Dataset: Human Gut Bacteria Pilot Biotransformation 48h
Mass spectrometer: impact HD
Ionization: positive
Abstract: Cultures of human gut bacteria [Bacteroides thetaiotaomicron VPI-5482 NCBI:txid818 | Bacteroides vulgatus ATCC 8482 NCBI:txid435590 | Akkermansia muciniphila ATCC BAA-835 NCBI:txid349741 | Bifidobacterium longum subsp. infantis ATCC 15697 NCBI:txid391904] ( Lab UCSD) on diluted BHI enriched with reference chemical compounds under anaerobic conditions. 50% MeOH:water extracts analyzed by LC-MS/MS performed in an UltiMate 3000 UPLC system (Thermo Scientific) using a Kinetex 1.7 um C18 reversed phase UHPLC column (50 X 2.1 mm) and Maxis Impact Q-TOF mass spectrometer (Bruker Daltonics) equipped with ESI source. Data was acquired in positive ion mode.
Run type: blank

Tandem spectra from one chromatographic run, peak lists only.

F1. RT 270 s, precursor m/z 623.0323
m/z: 289.9455,329.9578,331.9553,351.9615,353.9572,373.9669,393.9727,413.9761,415.9729,455.9867,457.9821,475.9929,477.9894,540.0068,541.0073,558.0168,623.0328
rel_int: 695,379,1185,881,441,422,1799,1373,1425,1686,421,1838,3611,10000,837,3016,9545

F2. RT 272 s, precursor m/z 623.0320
m/z: 289.9444,331.9540,351.9595,353.9583,373.9664,393.9707,395.9650,413.9767,415.9728,455.9886,457.9845,475.9951,477.9901,478.9870,540.0069,541.0100,558.0174,623.0328
rel_int: 532,1003,830,423,450,2068,425,1557,1513,1883,688,2059,4125,408,9530,987,3617,10000

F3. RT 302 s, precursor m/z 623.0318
m/z: 289.9442,331.9539,351.9599,353.9550,393.9708,413.9766,415.9729,455.9877,457.9816,475.9935,477.9896,540.0057,541.0101,558.0165,623.0325
rel_int: 709,1251,840,525,2227,1637,1308,2057,520,2387,3966,9617,877,3626,10000

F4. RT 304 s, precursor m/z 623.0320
m/z: 287.9474,289.9447,291.9376,331.9543,351.9602,353.9562,391.9766,393.9704,411.9833,413.9769,415.9734,455.9896,457.9829,475.9940,477.9898,540.0065,541.0080,558.0159,623.0321
rel_int: 460,592,439,941,723,555,407,2065,443,1631,1326,1910,505,1970,4091,10000,1069,3991,9780

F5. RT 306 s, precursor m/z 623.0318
m/z: 269.9388,287.9460,289.9446,331.9548,351.9607,353.9564,373.9641,393.9712,395.9668,413.9768,415.9734,455.9863,457.9827,475.9948,477.9898,478.9810,540.0067,541.0098,558.0165,623.0317
rel_int: 419,408,551,1189,675,470,416,2031,445,1327,1504,1648,462,2336,3763,408,9222,914,3489,10000

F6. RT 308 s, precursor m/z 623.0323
m/z: 287.9486,289.9420,291.9386,331.9550,351.9605,393.9714,413.9788,415.9725,455.9871,457.9833,475.9950,477.9898,478.9860,540.0062,541.0081,558.0154,623.0320
rel_int: 498,554,495,990,935,1867,1070,1466,1905,673,1996,3830,449,9217,917,3971,10000

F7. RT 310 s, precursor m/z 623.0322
m/z: 289.9456,331.9534,351.9602,353.9540,393.9713,413.9787,415.9738,455.9875,457.9839,475.9949,477.9897,540.0063,541.0089,558.0186,559.0194,623.0319
rel_int: 512,1066,793,430,1831,1355,1527,2062,465,2278,3664,10000,1153,3644,466,9935

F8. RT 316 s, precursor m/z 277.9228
m/z: 105.0708,107.9671,109.1028,117.0694,149.0233,150.0272,155.0842,179.0849,191.0861,233.1346,235.1635
rel_int: 528,1128,374,490,10000,490,578,435,594,1294,479

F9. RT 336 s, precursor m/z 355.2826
m/z: 143.0854,353.1565,355.2834
rel_int: 481,1506,10000

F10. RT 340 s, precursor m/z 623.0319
m/z: 269.9375,287.9479,289.9441,291.9386,329.9595,331.9554,349.9644,351.9613,393.9713,395.9658,413.9773,415.9720,455.9870,457.9800,475.9930,477.9890,540.0060,541.0092,558.0162,623.0311
rel_int: 404,488,625,415,397,976,395,622,2018,389,1215,1422,1531,483,1999,3834,10000,998,3973,8804

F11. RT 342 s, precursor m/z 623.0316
m/z: 289.9423,329.9575,331.9534,351.9610,353.9548,393.9711,395.9684,413.9756,415.9729,455.9871,457.9866,475.9929,477.9901,478.9915,540.0059,541.0112,558.0172,559.0173,623.0312
rel_int: 656,408,1056,902,460,2049,422,1559,1565,2050,594,1775,3888,524,10000,896,3592,435,9743

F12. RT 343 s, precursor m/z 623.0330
m/z: 289.9439,331.9539,333.9486,351.9614,353.9575,393.9708,413.9763,415.9724,455.9895,457.9847,475.9949,477.9905,478.9880,540.0066,541.0118,558.0178,623.0322
rel_int: 631,1131,435,898,605,1958,1307,1145,2008,562,2590,3620,444,10000,969,3807,9749

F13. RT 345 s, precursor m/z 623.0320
m/z: 269.9356,287.9477,289.9425,291.9430,331.9537,351.9585,393.9719,395.9644,413.9773,415.9723,455.9877,457.9842,475.9935,477.9889,494.0035,540.0056,541.0126,558.0175,623.0323
rel_int: 406,392,440,443,884,874,2059,483,1268,1323,1543,533,1956,3508,387,9265,866,3744,10000

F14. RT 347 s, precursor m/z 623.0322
m/z: 289.9441,331.9542,351.9606,393.9717,413.9785,415.9716,455.9866,457.9822,475.9944,477.9894,540.0065,541.0078,558.0180,623.0320
rel_int: 528,1289,1085,1766,1531,1344,1598,650,1936,3614,9808,818,3073,10000

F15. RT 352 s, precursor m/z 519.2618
m/z: 107.9683,363.1654,517.3159,519.2618
rel_int: 1181,509,470,10000

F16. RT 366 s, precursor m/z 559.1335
m/z: 123.0416,250.9094,269.8676,311.1508,559.1336
rel_int: 435,565,681,435,10000

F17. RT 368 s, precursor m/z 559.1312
m/z: 73.0476,123.1203,184.8861,192.9432,223.0651,225.0618,301.0618,302.0563,357.0637,388.1976,519.2708,557.2866,559.1310
rel_int: 222,225,276,260,298,343,359,260,435,225,590,225,10000

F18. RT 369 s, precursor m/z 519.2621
m/z: 167.0544,283.0503,299.0622,307.1119,344.9767,459.4185,517.3900,519.2614
rel_int: 445,445,1192,427,739,320,739,10000

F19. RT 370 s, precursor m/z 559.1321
m/z: 176.0644,223.0639,224.0691,225.0452,226.0422,226.0656,227.0401,283.0506,285.0068,286.0150,287.0101,299.0641,300.0640,301.0595,302.0588,355.0694,356.0672,357.0696,358.0689,359.0642,361.0308,559.1320
rel_int: 105,255,143,252,126,111,309,140,171,109,276,360,179,435,100,146,117,641,142,99,119,10000

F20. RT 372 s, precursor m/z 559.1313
m/z: 123.0402,176.0671,195.0627,223.0633,225.0621,285.0098,295.1540,299.0603,301.0659,301.2076,303.0735,358.0703,519.2598,559.1320
rel_int: 320,298,438,363,403,639,556,407,341,460,289,504,582,10000

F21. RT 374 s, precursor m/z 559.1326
m/z: 107.9657,176.0645,184.8870,217.0451,225.0707,269.8669,299.0662,357.0706,519.2676,559.1296
rel_int: 691,608,627,507,424,437,640,716,500,10000

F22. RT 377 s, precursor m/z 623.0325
m/z: 289.9439,329.9611,331.9531,351.9574,393.9713,411.9828,413.9776,415.9736,455.9866,457.9854,475.9938,477.9894,478.9893,540.0062,541.0076,558.0181,623.0318
rel_int: 579,360,924,606,1516,439,1501,1096,1514,433,1802,3228,403,8160,870,3119,10000

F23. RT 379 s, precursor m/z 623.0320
m/z: 269.9370,287.9475,289.9425,329.9593,331.9553,333.9469,351.9599,353.9567,393.9700,395.9643,413.9771,415.9731,455.9863,457.9841,475.9937,477.9900,540.0064,541.0096,558.0151,559.0194,623.0317
rel_int: 544,420,546,391,925,433,846,564,1964,495,1465,1146,2204,572,2169,3617,10000,1048,3580,396,9408

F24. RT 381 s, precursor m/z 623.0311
m/z: 289.9444,331.9542,351.9596,393.9712,413.9766,415.9747,455.9877,457.9821,475.9943,477.9883,540.0054,541.0105,558.0168,623.0307
rel_int: 602,719,686,1497,1212,1648,1679,457,1781,3530,8515,790,3185,10000

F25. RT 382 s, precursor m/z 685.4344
m/z: 107.9686,519.2614,622.0211,683.4310,685.4359
rel_int: 936,1270,1488,455,10000

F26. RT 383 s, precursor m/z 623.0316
m/z: 269.9369,287.9501,289.9430,291.9413,331.9553,351.9609,353.9569,393.9707,413.9768,415.9715,455.9865,457.9839,475.9943,477.9897,540.0060,541.0101,558.0171,623.0315
rel_int: 435,387,619,388,1207,945,516,2109,1213,1391,1698,490,1832,3485,8972,1109,3196,10000

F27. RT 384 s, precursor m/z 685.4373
m/z: 107.9666,156.9597,269.8657,519.2549,622.0226,685.4385
rel_int: 540,414,1248,1098,1305,10000

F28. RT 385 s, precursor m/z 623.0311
m/z: 289.9452,291.9395,331.9552,351.9601,353.9564,393.9716,395.9662,413.9782,415.9720,455.9876,457.9821,475.9937,477.9881,540.0061,541.0082,558.0173,623.0323
rel_int: 669,394,802,678,427,1871,406,1423,1322,1705,588,2187,3283,9242,1028,2998,10000

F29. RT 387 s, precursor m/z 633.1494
m/z: 107.9671,176.0681,223.0636,225.0578,237.1047,244.1329,274.0609,277.9242,285.0039,286.0134,287.0106,301.0654,355.0732,356.0724,357.0727,361.0087,371.9521,373.0961,631.4611,633.1511
rel_int: 246,469,668,307,264,256,242,249,249,430,357,534,592,812,784,238,289,300,397,10000

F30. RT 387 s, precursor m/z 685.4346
m/z: 107.9681,164.0045,622.0317,685.4335
rel_int: 625,411,439,10000

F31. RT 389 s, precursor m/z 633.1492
m/z: 123.0391,149.0496,223.0630,224.0648,225.0633,226.0452,285.0106,286.0064,287.0056,293.1748,299.0716,300.0634,301.0615,355.0685,356.0695,357.0703,358.0675,359.0315,361.0288,372.0967,373.1018,633.1509
rel_int: 132,136,609,250,302,112,216,213,164,102,191,226,433,234,346,757,353,99,324,120,124,10000

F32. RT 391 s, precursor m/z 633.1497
m/z: 167.0534,223.0633,224.0639,225.0467,226.0467,285.0090,286.0094,287.0088,299.0625,300.0615,301.0616,355.0709,356.0723,357.0676,358.0699,359.0293,360.0303,361.0295,371.1024,373.0987,374.0887,633.1501
rel_int: 146,555,169,294,155,301,179,222,546,394,377,690,473,1071,231,112,174,267,127,146,140,10000

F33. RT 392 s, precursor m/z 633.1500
m/z: 167.0554,223.0650,224.0651,225.0508,226.0460,227.0390,266.9991,285.0113,286.0099,287.0068,299.0634,300.0630,301.0575,355.0728,356.0721,357.0680,358.0667,360.0307,361.0228,373.0986,431.0869,633.1503
rel_int: 153,701,228,390,184,341,144,327,202,185,436,386,784,398,439,995,249,256,363,147,229,10000

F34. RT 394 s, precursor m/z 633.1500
m/z: 91.0566,107.9686,181.0831,184.8881,223.0633,224.0691,225.0523,226.0636,285.0125,287.0057,299.0619,300.0634,301.0617,355.0676,356.0726,357.0663,358.0695,360.0275,361.0249,362.0326,373.1031,633.1484
rel_int: 271,443,487,433,497,531,392,318,331,1072,798,551,643,605,687,1624,616,416,490,298,406,10000

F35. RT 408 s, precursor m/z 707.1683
m/z: 107.9664,167.0583,223.0649,225.0505,285.0132,286.0125,287.0035,299.0616,300.0645,301.0602,355.0685,356.0712,357.0682,359.0300,359.0651,361.0276,362.0284,372.1009,373.0987,430.0872,431.0951,707.1688
rel_int: 184,190,667,303,246,189,242,729,332,583,626,568,778,551,188,501,228,179,174,193,227,10000

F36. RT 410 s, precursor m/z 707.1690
m/z: 167.0554,223.0629,225.0439,225.0591,268.9970,285.0117,287.0057,299.0654,300.0627,301.0619,355.0715,356.0709,357.0684,358.0687,359.0300,360.0296,361.0241,362.0265,371.0994,373.0996,431.0903,707.1694
rel_int: 248,671,294,261,148,350,164,612,345,421,840,736,947,227,323,204,420,135,269,261,215,10000

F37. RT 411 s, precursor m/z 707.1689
m/z: 167.0563,223.0637,224.0655,225.0627,227.0421,285.0112,286.0103,287.0095,299.0622,300.0647,301.0608,355.0716,356.0705,357.0688,358.0674,359.0296,360.0292,361.0276,362.0286,373.0993,431.0858,707.1693
rel_int: 188,426,236,246,125,375,165,222,457,328,419,660,489,867,240,446,317,496,151,237,255,10000

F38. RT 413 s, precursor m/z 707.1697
m/z: 73.0496,223.0669,224.0650,225.0539,227.0413,285.0096,286.0118,287.0084,299.0643,300.0630,301.0630,302.0625,355.0724,356.0726,357.0697,358.0702,359.0305,361.0278,372.1066,373.1023,431.0897,707.1691
rel_int: 245,646,218,256,236,470,191,273,664,377,391,185,741,776,1039,224,285,550,187,282,217,10000

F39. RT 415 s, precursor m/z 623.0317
m/z: 289.9428,291.9406,331.9545,349.9647,351.9577,391.9760,393.9711,395.9666,413.9790,415.9713,455.9892,457.9825,475.9940,477.9893,478.9883,540.0056,541.0086,558.0154,623.0321
rel_int: 606,482,851,402,911,386,2010,447,1373,1297,1530,600,2157,3365,392,9002,1082,3126,10000

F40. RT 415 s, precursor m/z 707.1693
m/z: 167.0569,184.8899,223.0621,224.0642,225.0445,284.8148,285.0120,287.0131,299.0615,300.0627,301.0624,303.0242,355.0679,356.0712,357.0710,358.0727,359.0303,360.0285,361.0239,373.0997,430.0893,707.1698
rel_int: 247,449,445,510,490,271,325,284,469,512,356,254,914,612,955,286,742,436,608,538,291,10000

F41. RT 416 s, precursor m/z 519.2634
m/z: 107.9692,184.8910,189.0746,517.3684,517.4617,519.2610
rel_int: 206,352,223,446,206,10000

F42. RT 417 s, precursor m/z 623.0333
m/z: 287.9482,289.9445,291.9417,331.9562,333.9486,351.9568,393.9708,411.9843,413.9773,415.9715,455.9861,457.9856,475.9949,477.9898,478.9895,540.0068,541.0128,558.0145,559.0210,623.0309
rel_int: 485,441,505,995,542,703,2101,446,1446,1081,2021,487,2713,4482,476,9915,999,3818,616,10000

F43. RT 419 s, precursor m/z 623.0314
m/z: 204.9760,287.9521,289.9424,291.9377,331.9547,351.9605,353.9563,371.9704,393.9723,395.9665,413.9780,415.9725,455.9873,457.9839,475.9949,477.9874,540.0061,541.0089,558.0167,559.0198,623.0312
rel_int: 510,418,446,465,1416,606,565,406,1682,400,1038,1109,1703,801,2170,4206,9498,873,4041,644,10000

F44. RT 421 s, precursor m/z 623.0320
m/z: 287.9491,289.9421,331.9532,333.9509,351.9584,373.9661,393.9711,413.9778,415.9719,455.9871,457.9802,475.9942,477.9889,478.9872,540.0065,541.0069,558.0171,559.0152,623.0316
rel_int: 455,492,755,452,516,539,1863,999,1387,1897,528,1815,3620,494,9028,922,3504,466,10000

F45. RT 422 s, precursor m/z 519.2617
m/z: 107.9674,184.8878,517.3718,519.2623
rel_int: 337,307,1022,10000

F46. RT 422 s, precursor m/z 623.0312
m/z: 269.9353,289.9438,290.9330,291.9392,331.9554,351.9591,393.9702,413.9760,415.9729,455.9868,457.9830,475.9929,477.9890,478.9908,540.0056,541.0091,558.0159,559.0172,623.0321
rel_int: 413,637,451,429,955,792,1814,1518,1100,1977,421,2005,3700,457,9704,1179,3235,481,10000

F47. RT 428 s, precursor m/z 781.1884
m/z: 124.0882,167.0555,223.0627,225.0516,285.0123,299.0608,300.0627,301.0630,355.0713,356.0720,357.0687,358.0674,359.0301,361.0251,371.1010,373.0988,430.0909,431.0897,495.2654,607.3889,663.4559,781.1868
rel_int: 481,382,756,337,518,1278,786,820,1404,931,1577,454,559,594,500,531,345,547,331,344,367,10000

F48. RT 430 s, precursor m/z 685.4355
m/z: 107.9654,123.0429,184.8877,269.8637,284.8140,683.4086,685.4348
rel_int: 107,56,65,79,67,62,10000

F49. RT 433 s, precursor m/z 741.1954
m/z: 149.0446,167.0571,168.0569,221.0836,225.0435,226.0453,239.0955,240.0955,281.0516,285.0096,299.0623,300.0607,301.0594,344.9786,355.0691,359.0275,360.0282,361.0274,415.0368,416.0340,429.0909,503.1127
rel_int: 2993,3384,811,874,1431,865,3281,991,1279,1091,10000,2413,1594,1400,2166,6123,2625,1068,2773,1254,1008,577

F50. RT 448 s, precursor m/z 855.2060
m/z: 223.0638,225.0633,285.0124,286.0078,287.0100,299.0641,300.0628,301.0613,355.0698,356.0726,357.0692,358.0693,359.0307,360.0333,361.0248,371.0995,372.1004,373.0966,429.0874,430.0909,431.0901,855.2078
rel_int: 848,674,1085,881,754,2844,691,801,4082,3567,3354,688,2380,1018,898,1208,1082,1048,1161,898,1035,10000

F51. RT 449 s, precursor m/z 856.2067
m/z: 223.0636,285.0104,299.0603,300.0625,301.0565,355.0738,356.0714,357.0704,358.0703,359.0260,360.0308,361.0239,371.1065,372.1028,373.1036,374.0975,429.0899,430.0904,431.0910,432.0803,685.4354,856.2063
rel_int: 1254,1105,1235,1149,513,2168,1862,1751,834,751,796,659,662,694,1000,599,433,411,793,446,751,10000

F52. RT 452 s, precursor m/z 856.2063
m/z: 223.0635,224.0639,285.0084,299.0634,300.0675,301.0590,355.0717,356.0696,357.0689,358.0685,359.0269,359.0655,360.0289,361.0255,371.1031,372.1005,373.0999,430.0868,431.0894,685.4345,853.4760,856.2091
rel_int: 713,412,521,1064,763,734,1556,1820,2434,553,943,337,1098,674,609,729,914,429,761,381,463,10000

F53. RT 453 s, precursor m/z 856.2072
m/z: 167.0566,223.0652,225.0594,285.0112,299.0624,300.0647,301.0603,355.0699,356.0717,357.0674,358.0677,359.0301,359.0657,360.0308,361.0283,371.1010,372.1016,373.0979,430.0922,431.0869,432.0835,856.2054
rel_int: 497,841,614,656,908,782,557,2378,1692,2426,1129,826,471,539,980,444,590,1065,557,560,469,10000

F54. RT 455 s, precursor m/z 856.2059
m/z: 167.0546,223.0657,285.0085,287.0087,299.0637,300.0633,301.0614,355.0692,356.0708,357.0677,358.0720,359.0276,360.0295,361.0274,371.0994,372.1023,373.0995,374.1014,429.0923,430.0886,431.0873,856.2066
rel_int: 384,884,566,389,1506,805,1045,2251,1889,2303,941,673,793,1208,986,725,922,525,513,463,560,10000

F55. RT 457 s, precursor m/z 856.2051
m/z: 167.0550,223.0602,224.0661,225.0547,299.0653,300.0659,301.0602,355.0688,356.0686,357.0703,359.0287,360.0345,361.0277,371.1088,372.0991,373.0954,374.1015,431.0851,432.0809,685.4396,686.4354,856.2050
rel_int: 700,667,653,493,1311,517,710,1461,1368,2928,968,550,503,432,865,662,837,860,643,724,780,10000

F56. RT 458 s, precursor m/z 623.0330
m/z: 107.9663,176.0671,196.9972,248.9824,291.9322,351.9601,353.9608,393.9709,411.9820,413.9792,415.9752,416.9605,455.9888,457.9847,475.9915,477.9906,540.0054,541.0062,558.0198,602.0344,621.4255,623.0311
rel_int: 811,759,955,539,453,678,506,2806,449,1395,811,539,1886,449,2278,4010,10000,1485,3524,520,1055,9757

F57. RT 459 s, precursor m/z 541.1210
m/z: 104.9924,107.9679,123.0419,176.0687,179.0669,184.8919,197.0786,237.1095,249.1130,299.0613,300.0697,301.0580,353.1886,497.2731,539.2791,541.1242
rel_int: 313,1057,787,394,512,815,370,545,413,422,522,351,337,398,621,10000

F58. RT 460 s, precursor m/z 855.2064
m/z: 167.0543,223.0642,224.0666,225.0597,285.0065,299.0634,300.0625,301.0574,355.0704,356.0700,357.0682,358.0661,359.0274,360.0271,361.0237,371.1087,372.1010,373.1039,429.0942,431.0841,685.4299,855.2050
rel_int: 865,2151,955,955,815,1921,1251,790,4316,3037,2896,665,1666,1160,891,681,825,941,770,1731,920,10000

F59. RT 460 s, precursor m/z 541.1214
m/z: 107.9674,123.0414,167.0549,169.0517,184.8877,237.1090,239.0933,299.0653,300.0598,301.0608,346.9805,347.9745,357.1502,541.1205
rel_int: 623,390,398,195,372,350,235,310,286,623,267,297,187,10000

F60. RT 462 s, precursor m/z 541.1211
m/z: 73.0463,107.9681,150.0455,167.0555,169.0560,176.0672,184.8871,196.9947,197.0809,281.0568,282.2783,283.0511,283.2882,295.1529,299.0636,300.0644,301.0617,302.0620,346.9750,357.1510,417.0410,541.1214
rel_int: 122,302,121,346,150,150,260,154,131,122,160,140,137,136,331,137,958,264,205,148,213,10000
